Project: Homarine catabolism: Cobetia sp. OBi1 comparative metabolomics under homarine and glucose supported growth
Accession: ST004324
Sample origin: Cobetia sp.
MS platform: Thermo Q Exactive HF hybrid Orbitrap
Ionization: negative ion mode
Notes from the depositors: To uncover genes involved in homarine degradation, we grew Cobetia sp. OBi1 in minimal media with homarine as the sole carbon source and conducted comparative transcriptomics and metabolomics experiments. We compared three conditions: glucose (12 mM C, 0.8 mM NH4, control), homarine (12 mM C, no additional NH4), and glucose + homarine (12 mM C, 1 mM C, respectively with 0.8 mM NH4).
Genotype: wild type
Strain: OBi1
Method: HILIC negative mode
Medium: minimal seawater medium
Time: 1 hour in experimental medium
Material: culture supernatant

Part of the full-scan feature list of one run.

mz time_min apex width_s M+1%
145.051 5.30 5.7e5 4 -
92.024 5.30 5.6e5 4 -
65.013 5.30 5.3e5 4 -
120.056 5.30 5.1e5 4 -
80.964 5.31 1.1e6 76 -
106.040 5.47 4.5e6 8 -
107.035 5.47 8.1e5 8 -
132.056 5.47 5.8e5 8 -
205.160 5.53 6.0e5 102 -
139.059 5.60 5.6e5 26 -
256.237 5.62 5.3e5 110 -
106.040 5.73 6.1e6 5 5
107.035 5.73 1.1e6 5 -
109.040 5.73 9.3e5 5 -
82.040 5.73 7.5e5 4 -
132.056 5.73 7.1e5 6 7
91.029 5.73 6.8e5 5 -
65.013 5.73 5.1e5 4 -
92.024 5.73 4.7e5 5 -
120.056 5.74 5.1e5 6 -
106.040 5.83 5.6e6 4 5
107.035 5.83 9.8e5 4 -
132.056 5.83 6.4e5 4 -
120.056 5.83 5.0e5 4 -
96.976 5.93 6.9e5 16 -
83.024 5.99 1.8e6 10 4
82.040 5.99 8.4e5 4 -
65.013 5.99 5.6e5 4 -
145.051 5.99 5.0e5 6 -
95.979 6.00 1.0e6 56 -
235.954 6.11 7.1e5 115 -
200.002 6.22 6.9e6 54 8
96.976 6.24 6.3e5 23 -
65.013 6.30 7.0e5 5 -
145.051 6.30 5.1e5 8 -
92.024 6.30 4.7e5 16 -
106.040 6.43 8.1e6 4 5
83.024 6.43 1.9e6 4 -
107.035 6.43 1.5e6 4 -
109.040 6.43 1.2e6 4 -
82.040 6.43 8.3e5 4 -
65.013 6.43 7.6e5 4 -
145.051 6.43 7.0e5 4 -
92.024 6.43 5.5e5 4 -
120.056 6.43 5.3e5 4 -
95.979 6.44 8.5e5 14 -
95.979 6.51 7.8e5 42 -
106.040 6.58 7.3e6 5 5
83.024 6.58 1.6e6 19 -
107.035 6.58 1.6e6 4 -
132.056 6.58 8.0e5 5 -
145.051 6.58 7.4e5 4 -
92.024 6.58 5.3e5 4 -
106.040 6.95 6.0e6 28 -
132.056 6.95 7.9e5 13 9
83.024 7.05 1.6e6 16 -
259.074 7.22 5.3e5 24 -
497.174 7.22 4.7e5 13 22
237.092 7.23 2.6e7 18 8
411.058 7.23 1.8e6 19 18
475.191 7.23 7.9e5 10 21
128.034 7.27 6.5e5 14 6
172.991 7.37 5.1e6 16 7
145.051 7.46 6.1e5 5 -
96.976 7.46 5.7e5 57 -
75.008 7.49 1.1e6 17 -
107.035 7.55 1.7e6 9 4
252.885 7.55 1.1e6 20 -
132.056 7.55 1.1e6 8 8
120.056 7.55 6.0e5 13 -
130.040 7.55 5.3e5 7 -
140.919 7.55 5.3e5 20 -
118.040 7.55 4.9e5 4 -
121.051 7.55 4.8e5 9 -
80.916 7.57 5.7e6 20 -
78.918 7.57 4.8e6 20 -
254.883 7.57 1.1e6 21 -
332.860 7.57 6.6e5 20 -
330.862 7.57 6.2e5 19 -
142.917 7.57 5.2e5 19 -
96.976 7.58 7.5e5 21 -
109.040 7.60 1.2e6 12 -
91.029 7.60 9.1e5 9 -
65.013 7.60 6.8e5 5 -
82.040 7.60 6.5e5 22 -
145.051 7.60 6.1e5 8 -
92.024 7.60 5.8e5 9 -
61.987 7.78 5.7e6 7 -
138.019 7.83 6.7e5 17 -
65.013 7.84 7.5e5 8 -
411.058 7.89 1.3e6 25 18
135.944 7.89 9.7e5 36 -
165.981 7.89 8.7e5 15 -
61.987 7.92 5.9e6 10 -
96.976 7.92 7.6e5 23 -
166.054 7.94 1.5e6 310 -
80.964 7.94 8.1e5 17 -
167.997 7.94 7.7e5 14 -
107.035 7.97 1.7e6 16 -
109.040 7.97 1.3e6 14 -
